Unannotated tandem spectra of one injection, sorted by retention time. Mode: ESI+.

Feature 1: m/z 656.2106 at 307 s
{88.046, 59%}  {89.046, 37%}  {101.061, 80%}  {131.072, 42%}  {133.086, 100%}  {175.150, 40%}  {183.170, 33%}  {228.091, 34%}
{228.120, 89%}  {231.130, 39%}  {239.083, 35%}  {317.208, 35%}  {321.101, 43%}  {344.224, 38%}  {407.180, 34%}  {441.315, 39%}
{445.084, 50%}  {457.192, 45%}  {543.702, 34%}  {575.342, 41%}  {635.305, 37%}  {653.364, 48%}

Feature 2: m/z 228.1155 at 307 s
{139.113, 23%}  {153.086, 19%}  {192.105, 6%}  {209.170, 25%}  {212.150, 13%}  {228.118, 100%}

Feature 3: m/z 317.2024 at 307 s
{109.106, 26%}  {157.101, 25%}  {181.123, 17%}  {183.115, 16%}  {187.155, 17%}  {197.107, 21%}  {199.151, 22%}  {200.154, 15%}
{213.164, 22%}  {242.211, 15%}  {253.195, 47%}  {259.131, 19%}  {259.167, 52%}  {260.169, 15%}  {271.202, 100%}  {272.203, 19%}
{280.268, 17%}  {298.205, 21%}  {299.199, 75%}  {299.259, 14%}  {301.214, 38%}  {315.238, 21%}

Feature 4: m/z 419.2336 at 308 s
{131.087, 27%}  {257.157, 21%}  {258.160, 18%}  {276.217, 18%}  {281.231, 19%}  {285.235, 23%}  {291.135, 20%}  {303.800, 15%}
{309.224, 16%}  {319.134, 17%}  {327.231, 36%}  {328.236, 18%}  {337.212, 28%}  {341.280, 17%}  {349.141, 24%}  {355.229, 57%}
{356.223, 18%}  {366.210, 20%}  {370.885, 18%}  {373.166, 18%}  {373.234, 27%}  {401.228, 100%}

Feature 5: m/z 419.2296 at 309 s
{97.099, 24%}  {110.102, 34%}  {161.133, 30%}  {162.918, 37%}  {174.141, 37%}  {228.122, 27%}  {259.169, 26%}  {267.130, 22%}
{281.215, 38%}  {310.227, 49%}  {332.114, 25%}  {347.174, 47%}  {355.222, 100%}  {355.258, 21%}  {357.196, 24%}  {359.048, 21%}
{359.223, 71%}  {373.230, 53%}  {373.314, 22%}  {374.244, 22%}  {385.241, 28%}  {401.231, 60%}

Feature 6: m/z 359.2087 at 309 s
{171.116, 26%}  {175.883, 5%}  {179.104, 16%}  {184.009, 32%}  {189.126, 20%}  {206.934, 23%}  {227.141, 31%}  {271.236, 22%}
{283.241, 19%}  {298.172, 33%}  {313.173, 27%}  {313.215, 5%}  {314.191, 32%}  {317.175, 19%}  {320.009, 27%}  {323.118, 15%}
{343.149, 23%}  {357.209, 100%}

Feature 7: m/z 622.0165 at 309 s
{87.042, 56%}  {103.075, 76%}  {133.088, 99%}  {146.089, 85%}  {189.124, 66%}  {219.075, 65%}  {261.906, 100%}  {288.932, 68%}
{308.185, 61%}  {329.131, 58%}  {331.012, 74%}  {331.953, 56%}  {342.234, 64%}  {365.172, 58%}  {437.195, 56%}  {445.163, 61%}
{451.194, 64%}  {488.094, 65%}  {540.001, 100%}  {619.241, 64%}  {619.397, 64%}  {619.429, 79%}

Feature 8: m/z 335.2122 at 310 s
{85.065, 40%}  {97.098, 40%}  {163.111, 40%}  {173.127, 45%}  {193.126, 37%}  {200.151, 70%}  {209.115, 39%}  {215.179, 37%}
{226.087, 44%}  {271.206, 92%}  {272.210, 62%}  {287.202, 74%}  {289.217, 73%}  {299.208, 50%}  {300.205, 57%}  {301.176, 42%}
{315.152, 44%}  {315.193, 100%}  {317.210, 67%}  {318.206, 53%}  {319.216, 64%}  {333.210, 87%}

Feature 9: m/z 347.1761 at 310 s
{111.046, 24%}  {188.076, 26%}  {199.178, 29%}  {201.115, 25%}  {209.112, 16%}  {215.106, 24%}  {219.103, 73%}  {231.098, 100%}
{232.118, 26%}  {235.064, 24%}  {243.105, 27%}  {258.122, 21%}  {259.133, 16%}  {259.207, 23%}  {265.158, 16%}  {269.086, 26%}
{273.118, 26%}  {275.205, 24%}  {276.008, 17%}  {298.176, 22%}  {301.273, 17%}  {303.189, 20%}

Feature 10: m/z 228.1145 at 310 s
{97.098, 79%}  {155.099, 56%}  {163.149, 81%}  {169.154, 36%}  {187.118, 100%}  {191.174, 76%}  {196.099, 96%}

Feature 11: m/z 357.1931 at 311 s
{85.031, 27%}  {118.915, 22%}  {145.103, 27%}  {225.056, 18%}  {243.225, 28%}  {257.198, 23%}  {281.225, 13%}  {311.167, 10%}
{313.087, 19%}  {319.105, 11%}  {321.235, 17%}  {327.193, 20%}  {339.192, 100%}  {340.197, 11%}

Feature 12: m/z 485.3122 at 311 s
{103.074, 70%}  {175.077, 56%}  {189.180, 45%}  {199.154, 68%}  {203.144, 75%}  {215.071, 69%}  {224.118, 51%}  {226.829, 50%}
{228.115, 46%}  {229.113, 60%}  {241.165, 57%}  {263.179, 100%}  {299.193, 40%}  {317.171, 64%}  {357.195, 60%}  {359.219, 68%}
{391.291, 46%}  {415.831, 91%}  {425.271, 56%}  {443.298, 42%}  {483.298, 97%}  {483.418, 42%}

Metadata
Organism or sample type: Homo sapiens
Acquired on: maXis
Preparation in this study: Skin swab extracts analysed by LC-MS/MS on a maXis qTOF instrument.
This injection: material: skin swab extract
Title: skin swabs
Accession: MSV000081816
